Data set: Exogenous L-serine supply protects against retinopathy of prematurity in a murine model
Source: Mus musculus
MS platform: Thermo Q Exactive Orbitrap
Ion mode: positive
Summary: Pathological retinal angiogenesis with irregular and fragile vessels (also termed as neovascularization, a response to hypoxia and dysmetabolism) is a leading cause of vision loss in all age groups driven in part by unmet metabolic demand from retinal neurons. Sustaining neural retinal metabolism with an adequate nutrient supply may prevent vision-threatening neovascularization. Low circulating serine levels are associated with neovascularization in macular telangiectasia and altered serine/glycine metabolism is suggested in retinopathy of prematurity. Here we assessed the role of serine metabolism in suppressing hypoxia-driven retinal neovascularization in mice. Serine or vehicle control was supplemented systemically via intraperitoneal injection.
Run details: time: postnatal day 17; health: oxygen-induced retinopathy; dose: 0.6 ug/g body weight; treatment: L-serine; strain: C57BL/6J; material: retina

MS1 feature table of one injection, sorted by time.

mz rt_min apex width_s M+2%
300.2886 2.92 9.8e4 12 -
119.9935 2.92 8.6e4 9 -
303.2307 2.92 8.5e4 10 -
300.0124 2.92 8.4e4 9 -
250.9992 2.92 8.2e4 7 -
271.2257 2.92 7.8e4 9 -
791.5397 2.92 7.3e4 16 -
240.9946 2.92 6.9e4 9 -
286.9788 2.92 6.4e4 7 -
174.1483 2.92 5.6e4 10 -
436.2978 2.92 5.4e4 12 -
776.5567 2.92 5.4e4 12 -
219.1736 2.92 4.9e4 12 -
766.5346 2.92 4.5e4 22 -
253.2152 2.92 4.4e4 7 -
768.5878 2.92 4.3e4 18 -
201.1632 2.92 3.8e4 7 -
383.0137 2.92 3.8e4 10 -
322.0768 2.92 3.5e4 17 -
111.0441 2.92 3.1e4 14 -
299.0607 2.92 2.9e4 14 -
235.1322 2.95 1.9e5 9 -
277.1788 2.95 1.7e5 10 -
299.9176 2.95 1.3e5 9 -
261.9766 2.95 1.2e5 7 -
310.9754 2.95 1.2e5 7 -
171.1374 2.95 1.1e5 10 -
263.1996 2.95 1.1e5 7 -
218.9547 2.95 1.0e5 7 -
119.0855 2.95 1.0e5 14 -
279.0611 2.95 9.7e4 7 -
135.1165 2.95 9.1e4 14 -
277.1272 2.95 8.8e4 7 -
266.1044 2.95 8.6e4 171 -
260.1669 2.95 7.9e4 7 -
140.0104 2.95 7.6e4 9 -
249.1841 2.95 7.6e4 7 -
203.1059 2.95 7.2e4 10 -
237.1840 2.95 7.0e4 9 -
112.0757 2.95 6.5e4 7 -
558.4199 2.95 6.2e4 10 -
737.5766 2.95 6.1e4 14 -
404.2186 2.95 5.9e4 7 -
322.2213 2.95 5.9e4 7 -
340.9567 2.95 5.8e4 9 -
239.1632 2.95 5.6e4 7 -
123.1167 2.95 5.4e4 7 -
145.1008 2.95 5.4e4 10 -
135.0801 2.95 3.8e4 15 -
193.1580 2.97 2.9e5 10 -
297.9219 2.97 2.4e5 10 -
175.1476 2.97 2.2e5 12 -
239.1268 2.97 2.1e5 7 -
95.0858 2.97 1.9e5 12 -
172.1690 2.97 1.9e5 9 -
109.1012 2.97 1.7e5 9 -
91.0546 2.97 1.6e5 12 -
211.1686 2.97 1.5e5 15 -
181.1216 2.97 1.4e5 7 -
246.1510 2.97 1.4e5 10 -
163.1112 2.97 1.4e5 9 -
500.3779 2.97 1.1e5 15 -
165.0541 2.97 9.1e4 5 -
133.1009 2.97 8.9e4 9 -
209.1527 2.97 7.5e4 7 -
300.9255 2.97 7.4e4 7 -
105.0700 2.97 7.4e4 28 -
107.0492 2.97 6.5e4 7 -
193.1217 2.97 4.9e4 7 -
105.0336 2.97 4.7e4 7 -
317.2099 2.97 4.6e4 7 -
159.1164 2.97 3.8e4 9 -
163.0748 3.00 1.7e5 7 -
311.1838 3.00 1.5e5 7 -
123.0803 3.00 1.3e5 25 -
774.5411 3.00 8.9e4 46 -
81.0703 3.00 6.4e4 7 -
763.5919 3.03 1.2e5 24 -
219.0944 3.03 1.1e5 7 -
84.6877 3.03 7.6e4 12 -
129.0696 3.06 3.1e5 10 -
153.0694 3.06 2.9e5 10 -
167.0066 3.06 2.7e5 10 -
118.0651 3.06 2.3e5 22 -
341.0464 3.06 2.1e5 8 -
84.6888 3.06 1.8e5 11 -
237.0900 3.06 1.8e5 10 -
539.1016 3.06 1.7e5 6 -
98.9998 3.06 1.7e5 10 -
78.3588 3.06 1.7e5 8 -
237.8323 3.06 1.7e5 10 -
116.0618 3.06 1.6e5 7 -
88.4599 3.06 1.5e5 8 -
177.0459 3.06 1.4e5 8 -
153.0274 3.06 1.4e5 10 -
574.7952 3.06 1.4e5 10 -
462.1630 3.06 1.2e5 15 -
157.2627 3.06 1.2e5 8 -
100.6485 3.06 1.1e5 11 -
168.0802 3.06 1.1e5 10 -
69.8946 3.06 1.1e5 12 -
226.4593 3.06 1.0e5 11 -
127.0378 3.06 1.0e5 6 -
629.0550 3.06 9.7e4 15 -
78.3600 3.06 8.9e4 18 -
838.6288 3.06 8.2e4 32 -
115.5387 3.06 8.0e4 12 -
746.5680 3.06 7.8e4 30 -
115.0530 3.06 7.8e4 12 -
905.8329 3.06 7.1e4 15 -
78.3901 3.06 6.8e4 11 -
138.0096 3.06 5.1e4 8 -
124.9893 3.09 2.9e5 10 -
384.2942 3.09 2.9e5 10 -
442.3360 3.09 2.6e5 12 -
138.9941 3.09 2.0e5 8 -
100.6477 3.09 1.8e5 8 -
78.3595 3.09 1.8e5 8 -
367.2677 3.09 1.7e5 8 -
69.8952 3.09 1.7e5 8 -
353.8449 3.09 1.7e5 10 -
133.9994 3.09 1.6e5 10 -
144.0929 3.09 1.6e5 6 -
88.4619 3.09 1.5e5 6 -
143.0067 3.09 1.5e5 10 -
143.0851 3.09 1.5e5 10 -
238.3648 3.09 1.5e5 8 -
167.0429 3.09 1.3e5 10 -
187.1569 3.09 1.3e5 8 -
149.0592 3.09 1.3e5 20 -
69.8946 3.09 1.2e5 11 -
172.0876 3.09 1.1e5 8 -
88.4608 3.09 1.1e5 11 -
905.8437 3.09 9.6e4 15 -
157.2650 3.09 9.6e4 10 -
130.0773 3.09 9.2e4 10 -
827.6964 3.09 8.6e4 10 -
170.0958 3.09 8.3e4 17 -
78.3290 3.09 8.1e4 8 -
115.5412 3.09 7.8e4 11 -
472.3405 3.09 7.7e4 14 -
89.7856 3.09 7.6e4 13 -
69.8939 3.09 7.3e4 10 -
69.9208 3.09 7.0e4 8 -
81.1159 3.09 6.3e4 10 -
185.0761 3.09 5.8e4 51 -
238.2984 3.11 2.1e5 10 -
237.8987 3.11 1.8e5 10 -
237.0800 3.11 1.1e5 10 -
84.6882 3.11 1.1e5 15 -
181.1580 3.11 9.5e4 7 -
88.8572 3.11 6.2e4 18 -
206.0724 3.14 2.3e5 7 -
466.3279 3.14 1.5e5 16 -
198.1845 3.14 1.1e5 13 -
537.0991 3.14 9.8e4 8 -
134.0001 3.14 8.2e4 8 -
79.0421 3.14 7.8e4 18 -
754.5370 3.14 5.7e4 8 -
84.5229 3.14 4.7e4 15 -
335.2107 3.17 3.1e5 7 -
448.3409 3.17 2.8e5 14 -
570.2812 3.17 2.4e5 13 -
107.0704 3.17 1.2e5 7 -
483.3261 3.17 1.2e5 18 -
326.2524 3.17 1.1e5 7 -
526.3121 3.17 1.0e5 13 -
89.0600 3.17 8.4e4 7 -
450.3565 3.17 5.7e4 7 -
751.5446 3.17 4.7e4 42 -
774.5990 3.17 4.3e4 30 -
255.1579 3.20 1.6e5 8 -
155.0697 3.20 1.2e5 8 -
259.9813 3.20 1.2e5 8 -
446.3254 3.20 1.2e5 10 -
298.9199 3.20 1.1e5 10 -
172.1326 3.20 8.6e4 16 -
344.9456 3.20 8.6e4 29 -
278.0817 3.20 5.9e4 8 -
201.1048 3.20 5.7e4 7 -
341.3039 3.20 5.6e4 11 -
145.1219 3.20 5.5e4 7 -
231.9502 3.20 5.1e4 8 -
157.0862 3.20 4.5e4 8 -
396.3096 3.22 2.7e5 11 -
502.2913 3.22 1.7e5 14 -
480.3073 3.22 1.5e5 16 -
174.1483 3.22 1.3e5 8 -
233.1167 3.22 1.1e5 6 -
464.3118 3.22 8.0e4 15 -
510.3541 3.22 3.7e4 9 -
408.1674 3.25 3.0e5 12 52
394.2939 3.25 3.0e5 10 -
258.1149 3.25 2.9e5 10 -
438.2967 3.25 2.1e5 12 -
109.1012 3.25 1.0e5 18 -
321.1953 3.25 9.9e4 6 -
211.1321 3.25 4.5e4 16 -
386.3251 3.25 4.4e4 9 -
546.3539 3.25 4.2e4 12 -
